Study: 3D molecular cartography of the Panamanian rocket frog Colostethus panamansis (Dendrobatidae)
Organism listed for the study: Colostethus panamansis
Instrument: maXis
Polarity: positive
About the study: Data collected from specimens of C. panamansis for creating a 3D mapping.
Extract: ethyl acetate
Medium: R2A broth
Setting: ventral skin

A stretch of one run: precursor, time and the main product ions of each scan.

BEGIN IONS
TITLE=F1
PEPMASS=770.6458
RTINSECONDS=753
97.0577 37
135.1129 48
152.0486 76
173.1538 47
175.1379 30
189.1612 33
227.0850 30
233.2260 58
243.1689 39
245.2237 41
250.2489 51
262.2527 999
263.2521 100
264.2587 45
280.2560 36
292.2060 31
294.2913 32
310.3072 55
323.1795 37
328.3141 48
363.2127 34
366.1281 33
377.1373 50
434.2230 39
560.5415 48
572.5375 288
574.5446 60
575.5544 76
590.5578 157
591.5542 96
613.4101 36
712.2401 30
752.5974 100
753.6115 49
767.3451 40
767.5547 31
END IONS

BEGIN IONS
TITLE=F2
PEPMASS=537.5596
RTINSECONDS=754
254.2454 21
281.2946 143
282.2786 999
283.0286 26
283.2827 162
299.3063 160
300.3087 37
END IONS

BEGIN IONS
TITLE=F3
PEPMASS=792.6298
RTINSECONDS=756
114.0443 598
123.0738 565
131.1119 480
138.0592 644
167.1198 585
169.0276 683
197.0845 631
201.0282 526
206.8948 467
207.0704 572
245.0854 795
245.2321 506
254.1594 480
303.0829 519
322.2796 657
359.1996 500
370.2861 710
411.1859 506
426.3128 762
433.2871 578
475.3658 729
485.2836 539
487.4383 559
492.2587 467
492.2856 467
562.3896 545
574.5471 729
600.3525 526
610.6086 559
691.5140 532
706.5090 598
723.6744 526
758.0195 552
789.5313 716
790.5544 802
790.5991 999
END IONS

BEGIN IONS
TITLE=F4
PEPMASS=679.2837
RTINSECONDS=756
109.1028 128
132.0999 76
159.0346 77
181.0462 96
193.0823 94
238.1179 67
267.1261 70
269.1813 69
291.1865 97
323.1875 61
337.1029 587
338.0986 214
365.0869 65
365.1353 999
366.1394 345
366.2217 65
367.1671 69
427.4086 68
439.2022 187
440.2130 101
475.2482 67
495.2592 140
496.2799 100
551.3034 116
551.3387 164
551.4035 81
559.5103 172
562.4288 68
591.2804 101
607.3900 294
608.3910 278
645.4337 65
663.4599 157
664.4521 81
677.3131 72
677.4225 108
END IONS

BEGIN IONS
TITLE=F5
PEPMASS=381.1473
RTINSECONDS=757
105.0377 124
112.0762 96
123.0622 97
126.0925 293
135.0815 106
166.0927 144
168.1048 93
178.0845 220
180.1013 97
206.1191 205
207.1768 122
210.8822 102
216.1050 106
221.1157 145
225.1593 437
226.0975 92
234.1140 553
236.1349 231
261.1627 129
263.1404 141
264.1645 93
279.1664 285
280.1680 181
290.8000 112
291.1752 999
292.1624 135
293.2112 102
295.1712 103
306.2174 103
322.2149 264
323.1436 124
336.2281 791
337.2350 282
338.2815 94
361.1493 110
378.1849 92
END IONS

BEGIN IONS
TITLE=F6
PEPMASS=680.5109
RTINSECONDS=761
116.0600 55
153.0602 54
173.1557 62
293.2034 56
295.2110 61
335.1670 55
337.1045 358
338.1069 151
339.1034 58
340.1845 50
350.1530 52
358.1415 52
365.1353 999
366.1402 230
367.1451 48
372.3609 64
381.1916 82
419.3242 49
439.1974 189
495.2648 649
496.2682 202
497.2684 91
551.3267 777
552.2686 73
552.3337 379
554.3325 54
565.3152 51
607.3942 651
608.3975 313
609.3852 86
663.4401 192
664.4553 257
665.4606 87
677.4334 104
677.4883 83
678.9725 61
END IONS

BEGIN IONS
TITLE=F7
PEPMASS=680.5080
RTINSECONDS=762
135.0777 45
223.0620 32
237.1501 36
253.1059 34
267.1148 39
283.1116 33
335.2196 44
337.1013 296
358.2758 37
365.1371 447
366.1338 72
367.1341 57
377.2700 39
395.1701 35
439.1324 33
439.1976 195
440.1958 44
485.3430 39
495.2650 999
496.2701 268
551.2666 34
551.3270 958
552.3353 399
553.3502 92
559.7481 32
607.3897 587
607.5457 33
608.4003 364
609.3977 44
663.4529 243
664.4672 124
665.4465 34
665.4988 34
676.4242 43
677.4456 75
678.4764 44
END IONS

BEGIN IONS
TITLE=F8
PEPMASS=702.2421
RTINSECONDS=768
149.0396 60
149.0581 59
152.1182 69
157.1200 95
165.0398 64
167.0606 192
217.1915 63
223.0654 450
227.0333 60
233.1738 77
281.0489 119
285.0129 89
299.0620 342
300.0626 128
301.0734 68
341.0218 74
355.0732 999
356.0681 173
357.0643 171
359.0298 344
360.0251 98
361.0406 89
362.0220 66
371.0976 79
372.0983 79
373.0829 108
381.2636 57
429.0875 180
430.0779 74
467.2661 60
479.2648 66
504.3309 56
528.3428 59
669.4484 84
685.4445 98
686.4326 59
END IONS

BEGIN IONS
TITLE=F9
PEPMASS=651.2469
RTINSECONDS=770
112.0503 39
151.1166 29
177.1642 47
179.0681 27
181.0632 32
183.1230 28
185.1203 37
192.0014 32
198.9846 31
207.1411 25
219.0451 25
243.1344 32
245.0737 28
261.0309 27
261.2189 27
267.1624 25
277.1738 28
279.1530 35
281.2714 28
291.1070 32
307.2372 27
309.1073 30
313.1741 35
333.1664 32
337.1061 999
337.2007 27
338.1091 202
340.1154 43
347.3058 41
365.1536 42
381.1312 29
587.3913 34
648.4744 150
648.5489 34
649.4399 44
649.5176 26
END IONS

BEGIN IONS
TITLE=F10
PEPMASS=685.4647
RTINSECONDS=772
121.0590 835
133.0798 734
147.0020 703
164.9884 593
177.1045 976
183.0651 679
203.1796 710
205.1185 609
217.0419 827
251.0916 570
267.1152 664
277.1394 617
281.1306 679
285.0149 640
292.3269 687
311.1572 632
313.1318 718
337.1017 835
337.1331 664
338.1130 757
364.2793 593
365.1274 703
367.1453 617
369.2256 734
377.2379 632
429.2845 765
477.3840 671
497.2717 968
553.3248 882
618.4996 742
660.4577 632
665.6125 734
666.4583 999
682.2733 656
683.3947 632
683.6639 757
END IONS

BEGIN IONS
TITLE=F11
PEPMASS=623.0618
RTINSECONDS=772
125.9905 193
164.0850 62
168.0051 142
253.1066 60
287.9493 116
289.9373 84
290.9181 80
291.9362 70
329.9719 64
331.9568 194
338.0995 89
349.9693 58
353.9492 71
373.9654 65
393.9685 124
413.9838 118
414.9578 119
415.9337 98
415.9735 136
455.9465 123
456.0011 186
457.9833 101
475.9907 229
477.9901 259
478.9748 64
479.2546 90
479.9650 67
520.0046 60
539.9421 89
540.0078 999
541.0071 94
543.0165 68
558.0200 358
620.4001 89
620.4656 71
621.4379 106
END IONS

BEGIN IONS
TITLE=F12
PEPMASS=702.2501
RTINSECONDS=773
149.0424 65
167.0549 117
223.0626 444
224.0652 98
225.0415 221
226.0434 47
239.0916 33
267.0010 55
281.0486 103
282.0562 28
285.0070 270
286.0084 76
287.0122 33
297.0802 88
298.0827 37
299.0609 469
300.0591 117
301.0574 107
303.0203 105
341.0178 87
355.0688 999
356.0717 290
357.0666 137
358.0651 27
359.0288 478
360.0270 178
361.0237 74
371.0994 211
372.1030 64
373.0834 81
429.0904 233
430.0911 92
431.0880 48
445.1141 35
446.1155 29
447.1100 33
END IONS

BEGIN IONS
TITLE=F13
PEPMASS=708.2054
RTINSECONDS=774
149.0439 117
167.0569 92
223.0615 204
224.0620 300
225.0642 226
227.0389 112
297.0839 193
298.0805 129
299.0623 201
300.0619 358
301.0596 248
302.0520 220
355.0679 526
356.0683 604
357.0667 999
358.0663 402
359.0196 149
359.0533 113
360.0295 182
361.0279 294
362.0207 269
363.0225 104
365.1313 559
371.0996 304
373.0953 415
374.0915 249
375.0853 213
376.0655 108
377.0738 114
430.0827 136
431.0794 390
432.0874 245
433.0872 193
447.1213 144
448.1157 126
449.1180 108
END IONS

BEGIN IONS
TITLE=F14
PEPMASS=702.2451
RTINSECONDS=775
149.0425 37
167.0533 156
207.0320 27
223.0626 415
224.0629 53
225.0409 248
226.0429 56
227.0361 31
239.0920 30
266.9969 77
268.9780 41
281.0487 110
285.0091 330
286.0069 79
287.0077 43
297.0788 92
299.0615 631
300.0617 189
301.0585 104
303.0192 114
341.0187 122
355.0699 999
356.0687 311
357.0651 236
359.0275 586
360.0308 162
361.0283 107
371.1008 223
372.1032 94
373.0822 130
374.0839 46
429.0882 191
430.0889 111
431.0882 67
445.1220 44
446.1184 33
END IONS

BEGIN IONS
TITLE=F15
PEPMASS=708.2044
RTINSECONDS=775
223.0646 296
224.0661 177
225.0591 252
287.0106 108
299.0725 231
300.0619 180
301.0585 227
302.0605 120
355.0715 618
356.0736 241
357.0681 999
358.0677 556
359.0312 187
359.0642 207
360.0322 260
361.0268 290
362.0217 232
363.0259 113
365.1349 450
366.1415 104
371.1050 190
372.1036 417
373.0973 567
374.1022 395
375.0875 173
376.0868 98
377.0704 76
429.0996 75
430.0945 157
431.0876 347
432.0891 302
433.0858 92
447.1115 102
448.1075 75
450.0906 76
663.4526 102
END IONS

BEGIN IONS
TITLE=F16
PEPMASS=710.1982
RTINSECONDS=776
167.1011 28
197.0760 34
225.0493 31
225.1049 39
237.1070 33
254.1183 28
265.2704 32
272.1453 26
298.2718 25
299.0608 30
301.0595 29
301.1547 25
337.1006 39
356.0719 47
357.0627 49
358.0690 43
359.0731 56
360.0635 38
361.0246 29
362.0223 30
362.0576 37
363.0193 33
365.1324 68
366.1416 56
367.1375 36
369.1498 30
372.1110 34
377.0845 35
378.0782 38
433.0796 28
454.4951 28
485.2239 24
489.0191 28
707.1658 999
708.1674 780
708.4890 40
END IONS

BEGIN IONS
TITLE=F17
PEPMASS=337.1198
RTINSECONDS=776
107.0796 522
123.0799 385
140.1253 660
149.0605 522
149.0953 597
177.0895 379
192.9778 419
193.0877 557
208.1302 402
209.0784 442
217.0767 379
224.1297 660
235.0983 689
243.1055 385
267.1182 563
277.1357 528
291.2263 436
293.1890 494
295.1750 442
298.1415 494
335.1591 419
335.1876 999
335.3438 964
END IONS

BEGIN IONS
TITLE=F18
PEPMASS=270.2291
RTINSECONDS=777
98.0593 145
98.1031 26
112.0769 30
122.0977 34
124.0834 28
124.1152 43
126.0957 34
139.0370 34
140.1075 174
141.0897 37
148.0814 31
149.0623 32
150.0860 27
167.1177 201
167.1900 41
168.1028 348
169.0892 85
179.1283 28
182.1181 39
198.0826 26
207.1480 450
208.1521 121
210.1481 32
213.1100 33
224.1278 69
224.1650 49
225.1235 63
225.1597 999
226.1486 359
227.1451 47
240.1365 63
243.1820 28
END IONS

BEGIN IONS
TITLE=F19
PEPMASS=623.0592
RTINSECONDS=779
99.9950 69
110.1063 85
185.9589 99
249.2584 77
262.2545 70
285.2356 76
289.9423 155
290.9299 81
311.1396 79
313.1174 70
324.1552 96
331.9483 114
333.9560 105
351.9527 105
352.9452 84
354.9602 98
371.9671 81
373.9619 87
393.9702 228
395.9608 94
400.1658 75
413.9677 141
415.9809 71
455.9778 198
457.9820 111
475.9937 267
477.9854 529
484.6660 80
524.3729 71
540.0074 999
541.0150 155
541.8589 73
558.0156 207
559.0080 107
620.3651 76
621.4655 80
END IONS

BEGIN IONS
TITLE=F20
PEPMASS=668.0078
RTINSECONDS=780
97.0970 165
99.0802 177
100.0463 227
101.0587 171
117.0880 999
173.1556 330
175.1301 626
181.1260 173
185.1429 212
196.8654 171
211.0926 179
233.1776 583
255.1522 187
291.1432 185
291.2099 190
323.1374 181
331.2124 241
343.2212 175
352.1870 210
371.2406 208
413.3099 200
415.2820 190
421.3367 198
547.4705 169
561.4396 189
629.2339 194
665.4301 259
666.4196 239
END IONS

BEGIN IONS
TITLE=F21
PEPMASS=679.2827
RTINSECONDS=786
123.0441 72
137.0568 61
139.0768 83
150.0641 74
160.1208 87
163.1138 95
195.0919 63
227.0204 61
239.1271 64
255.1190 64
280.2538 65
337.1035 661
357.2021 91
365.1340 999
366.1427 296
367.1329 63
375.3183 61
405.2996 69
434.3609 63
441.2242 69
495.2658 263
496.2614 60
503.2970 84
507.2520 64
551.3290 225
552.3130 60
587.2642 77
592.2755 66
607.3881 201
608.3896 99
617.3305 82
663.4583 83
663.5930 70
664.4507 74
676.4217 83
677.3912 214
END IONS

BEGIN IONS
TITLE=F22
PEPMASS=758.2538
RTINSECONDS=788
123.0828 61
150.0482 83
167.0540 415
168.0625 93
170.0520 64
221.0812 218
223.0636 72
225.0438 191
239.0968 401
281.0504 263
284.0279 89
285.0076 62
299.0627 999
299.1242 74
300.0596 324
337.1086 61
341.0207 67
342.0280 81
343.0191 92
344.9807 96
355.0679 236
356.0706 126
359.0274 388
360.0297 102
369.1303 71
373.0856 125
401.9774 66
415.0352 363
416.0307 100
429.0912 169
430.0878 173
431.0872 99
481.3384 72
503.1156 151
643.5255 78
756.5044 93
END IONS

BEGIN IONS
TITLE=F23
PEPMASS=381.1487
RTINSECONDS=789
124.0366 147
126.0891 281
137.0971 164
167.0860 145
175.0330 140
175.1500 134
177.1288 134
197.1238 168
204.0967 166
206.1179 488
206.8866 201
209.0788 173
213.1384 222
219.1001 138
223.0952 142
234.1110 175
237.1301 157
239.0959 214
250.0987 155
253.1038 136
259.0932 276
279.1682 382
280.1136 201
291.1660 826
292.1788 358
295.1601 216
308.1909 205
313.1285 158
334.2112 151
336.1389 168
336.2268 999
337.1803 138
337.2360 242
338.1935 132
343.2338 138
379.2425 142
END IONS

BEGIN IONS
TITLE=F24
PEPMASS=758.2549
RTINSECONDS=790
149.0465 83
167.0551 386
168.0538 72
169.0552 58
207.0256 52
225.0438 195
226.0501 91
227.0363 75
239.0952 570
240.0943 124
281.0521 238
285.0085 92
299.0623 999
300.0638 330
301.0573 87
313.1149 65
341.0163 94
343.0144 66
344.9820 105
355.0698 375
356.0636 63
357.0616 53
359.0292 570
360.0282 164
361.0251 181
362.0253 55
373.0896 53
415.0326 263
416.0436 105
417.0336 88
429.0882 344
430.0838 177
431.0887 50
503.1003 215
504.1051 65
505.0980 107
END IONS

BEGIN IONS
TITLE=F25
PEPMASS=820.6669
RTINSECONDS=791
97.1031 564
135.1213 723
147.0395 579
162.1025 637
175.1364 999
176.0760 557
195.0665 919
203.0582 622
214.1330 622
234.1842 702
251.0246 637
280.2639 767
283.2637 536
295.1508 586
298.1082 528
299.0833 651
311.2940 601
312.7235 637
325.1691 659
327.1158 586
387.3247 514
413.2052 514
433.2839 586
442.0038 521
443.2439 883
483.2605 536
483.3882 593
489.3492 536
528.2361 550
599.3406 803
618.6066 586
670.3984 825
681.2744 528
754.3728 615
817.6227 622
819.0992 716
END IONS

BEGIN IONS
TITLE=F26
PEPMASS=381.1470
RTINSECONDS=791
115.1220 128
124.0833 126
126.0933 277
127.0980 97
131.0097 97
133.1070 97
137.1310 112
150.0898 158
157.1351 97
161.0149 107
172.0322 124
175.0907 121
178.0835 199
178.1232 184
179.1223 97
194.0834 170
206.1163 139
211.1364 126
225.1570 415
230.1322 96
234.0764 99
234.1143 498
236.1275 226
237.1058 103
245.0678 115
261.1400 122
261.1613 94
263.1370 112
269.1414 94
273.0396 122
279.1722 133
280.1440 130
291.1667 512
336.2277 999
337.2290 145
338.2371 102
END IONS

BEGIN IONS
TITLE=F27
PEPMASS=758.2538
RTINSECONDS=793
147.0630 44
149.0463 123
167.0548 468
221.0861 73
223.0658 68
225.0419 213
226.0423 92
239.0949 527
240.0966 101
266.9957 45
281.0524 143
282.0468 56
285.0050 47
295.1013 48
299.0609 999
300.0618 266
301.0595 130
341.0183 61
343.0152 49
344.9773 132
355.0718 239
356.0732 79
359.0280 603
360.0289 228
361.0314 80
373.0745 57
415.0368 266
416.0382 124
417.0302 86
429.0893 166
430.0871 108
431.0823 55
433.0520 49
503.1026 188
504.1105 104
505.1080 52
END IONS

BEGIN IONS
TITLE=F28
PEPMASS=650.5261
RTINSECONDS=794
123.1142 29
137.0571 81
167.0608 29
203.0611 32
209.1147 30
214.1371 31
217.0499 36
217.1038 28
233.2339 37
249.1466 63
276.1091 36
292.2253 77
293.2329 48
295.1083 34
301.2038 27
310.1387 29
316.9107 30
335.2113 29
337.1040 999
337.1564 43
338.1087 201
349.2449 30
365.1341 30
369.1296 31
373.1287 39
381.2542 46
397.0243 31
462.3507 137
463.3593 86
464.3535 46
531.2694 27
533.4074 35
533.4813 31
583.2693 40
587.5459 40
647.4727 53
END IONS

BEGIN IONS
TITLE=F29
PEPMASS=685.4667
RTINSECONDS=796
95.0824 928
111.1184 660
117.0922 619
123.0818 601
133.0851 999
137.1253 631
141.1664 607
145.0874 523
147.0718 494
195.1764 511
197.0744 571
225.0462 922
230.1091 678
237.1371 482
265.2491 690
268.0862 482
283.1818 523
292.1977 517
309.2785 529
310.2776 934
329.1860 845
333.1736 976
335.2968 726
337.1151 660
379.2350 624
389.2572 601
411.3684 535
425.1841 517
441.2045 488
485.0123 511
552.3406 523
557.5186 541
567.2977 655
589.3573 500
590.2706 595
609.3937 494
END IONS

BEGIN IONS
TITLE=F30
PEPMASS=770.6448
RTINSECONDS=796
117.0979 141
123.0387 85
128.0912 105
133.0898 96
153.0906 70
177.1127 123
205.2025 67
214.1066 78
245.2241 82
250.2503 295
262.2511 999
263.2556 298
264.2641 68
280.2649 85
309.1316 80
310.3130 111
323.1405 70
328.3220 175
417.3669 91
442.3017 76
453.2848 84
473.3040 69
484.3743 94
572.5107 70
572.5485 162
573.5563 80
574.5496 88
590.5428 190
591.5588 154
592.5672 83
600.5146 71
651.3430 102
688.5062 71
705.5244 72
739.0241 91
752.6048 151
END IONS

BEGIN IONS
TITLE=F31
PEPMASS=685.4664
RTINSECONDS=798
123.0485 344
179.1059 307
186.1255 359
191.1904 314
221.0843 352
225.0403 435
237.1142 280
239.1343 401
245.1132 390
253.1414 318
264.2672 321
265.1350 363
275.0368 276
297.0348 291
300.2903 325
309.2704 821
324.3004 382
326.0688 340
331.2206 321
359.0225 371
365.1240 386
408.3873 291
409.2265 318
495.2827 401
496.2676 859
552.3306 999
553.3313 942
566.2950 288
590.3642 276
597.4019 276
608.3954 443
642.5884 295
665.4528 598
667.4429 473
681.8564 329
683.5665 307
END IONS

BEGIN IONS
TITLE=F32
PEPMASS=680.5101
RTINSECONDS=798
103.0190 50
134.0903 42
164.1572 45
179.0891 44
189.1611 41
242.0673 41
285.1355 40
287.0590 40
323.2947 48
337.1064 240
338.1056 52
339.1192 60
365.1370 476
366.1420 125
383.1483 98
439.2056 234
440.2065 100
495.2704 977
496.2714 343
497.2744 122
551.3316 999
551.4239 53
552.3256 392
553.3446 97
575.8242 49
607.3360 149
607.3915 936
608.4005 413
609.3893 53
609.4227 46
648.4373 40
663.4688 423
664.4736 306
665.4841 83
677.4612 61
678.3969 46
END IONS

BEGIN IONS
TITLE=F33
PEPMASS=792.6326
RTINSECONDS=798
101.0598 531
129.1013 638
137.1331 695
173.1474 424
175.1360 442
181.1460 500
184.1042 525
187.0376 607
191.0567 430
192.0824 506
198.8561 569
209.0759 468
222.0358 506
233.1762 752
293.0901 487
310.9274 474
311.3109 461
325.1588 442
330.9778 430
339.1433 430
339.3111 474
359.0973 493
367.2760 550
409.2674 582
413.1831 544
437.2199 657
441.2579 436
451.1900 620
482.3180 493
525.3580 632
567.3058 506
601.5735 424
676.5584 461
790.5503 442
790.6132 999
END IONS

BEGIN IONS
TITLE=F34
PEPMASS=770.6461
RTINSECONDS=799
107.0857 76
109.1019 62
116.9671 76
133.1019 65
135.1205 71
137.0526 64
163.0757 78
173.1575 69
193.0705 70
245.2248 96
247.0967 62
250.2651 123
259.0889 69
262.2546 999
263.2564 162
281.2776 92
310.3044 62
311.2864 67
313.2488 60
328.3152 74
337.1053 126
338.1173 65
406.3685 59
496.4122 56
551.2593 58
560.5345 167
572.5420 275
573.5399 59
575.5579 62
579.0491 63
590.5421 71
591.5614 142
633.4246 62
752.5995 103
767.4754 88
768.4768 61
END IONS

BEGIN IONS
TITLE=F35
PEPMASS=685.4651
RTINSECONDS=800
135.1196 379
147.1238 274
229.0463 274
237.1106 428
293.1674 279
307.1519 314
309.2699 355
310.2844 294
313.1931 323
323.2954 469
345.1453 297
359.0401 279
384.1506 405
439.2083 291
441.2062 821
495.2797 559
496.2655 481
497.2765 481
551.3223 309
552.1881 285
552.3225 600
553.3394 358
608.3880 431
609.4002 999
625.5102 440
664.4565 323
665.4643 804
683.4390 419
END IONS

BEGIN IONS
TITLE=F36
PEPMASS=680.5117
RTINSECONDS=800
123.1177 29
265.1518 22
323.2907 37
337.1031 174
338.1075 31
365.1355 217
366.1448 68
383.1372 54
439.2018 236
440.1984 98
495.2634 999
496.2685 290
497.2756 45
551.3297 904
552.3306 399
553.3355 99
607.3167 64
607.3913 692
608.3948 296
609.4041 72
663.3876 39
663.4576 387
664.4564 177
665.4175 24
665.4655 58
END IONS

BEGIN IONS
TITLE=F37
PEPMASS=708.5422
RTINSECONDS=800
107.0729 95
115.1083 74
131.0061 125
175.1361 87
177.1489 76
181.0813 76
230.0531 64
233.1784 81
235.1364 78
237.1384 61
273.0653 61
283.2682 58
319.1883 67
329.1294 62
365.1385 426
366.1298 74
373.0754 62
429.2476 61
439.2048 203
440.2016 92
478.3864 59
495.2673 776
496.2783 251
497.2965 102
551.3315 598
552.3333 444
553.3349 76
585.2771 62
607.3887 999
608.3995 339
609.4122 69
663.4607 545
664.4607 231
665.4490 64
705.4789 72
705.5131 112
END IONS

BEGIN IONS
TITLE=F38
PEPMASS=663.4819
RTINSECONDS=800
117.0755 52
131.0714 70
144.0771 46
173.1455 61
181.0786 43
186.1269 43
215.1434 47
222.1546 45
239.1271 40
240.1508 45
249.2077 42
259.0905 37
290.1379 40
309.2816 111
318.1149 40
341.0541 51
359.0403 43
361.1604 46
383.1476 138
408.2988 40
439.2019 445
440.2067 141
465.2598 41
495.2690 999
496.2698 381
497.2814 62
544.3215 38
547.2715 40
551.3294 673
552.3301 286
553.3384 68
607.3990 302
608.3992 132
609.4025 110
660.5381 53
661.4742 71
END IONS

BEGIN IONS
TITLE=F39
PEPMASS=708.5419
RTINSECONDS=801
147.1164 58
152.0795 61
159.1139 54
229.0438 64
259.0349 54
282.0631 65
303.0519 56
311.2960 99
322.2853 64
323.2932 65
337.1063 57
365.1348 396
366.1470 125
373.1613 55
381.1568 54
415.1032 54
439.2040 188
440.2081 84
441.2049 57
495.2659 876
496.2709 245
497.2789 69
498.2708 56
551.3309 999
552.3293 378
553.3295 115
575.5527 56
607.3937 913
608.3996 274
609.3931 181
648.9990 61
651.3458 63
663.4574 562
664.4554 250
665.4601 79
705.5027 106
END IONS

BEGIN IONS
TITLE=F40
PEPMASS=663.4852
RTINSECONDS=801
123.0397 38
136.0887 35
145.0983 36
160.1456 39
183.0660 40
189.1007 38
237.1112 35
255.0904 45
309.2804 68
321.1255 37
325.1669 47
329.1660 36
351.1443 35
365.1436 52
369.1953 43
383.1429 103
433.3270 43
439.1995 223
440.2054 147
441.2073 34
447.3461 37
487.3661 36
495.1860 63
495.2656 999
496.2688 314
497.2875 57
498.2864 40
543.3219 35
551.3282 683
551.4153 39
552.3298 203
553.3317 36
605.0872 39
607.3914 263
608.3856 121
661.4772 120
END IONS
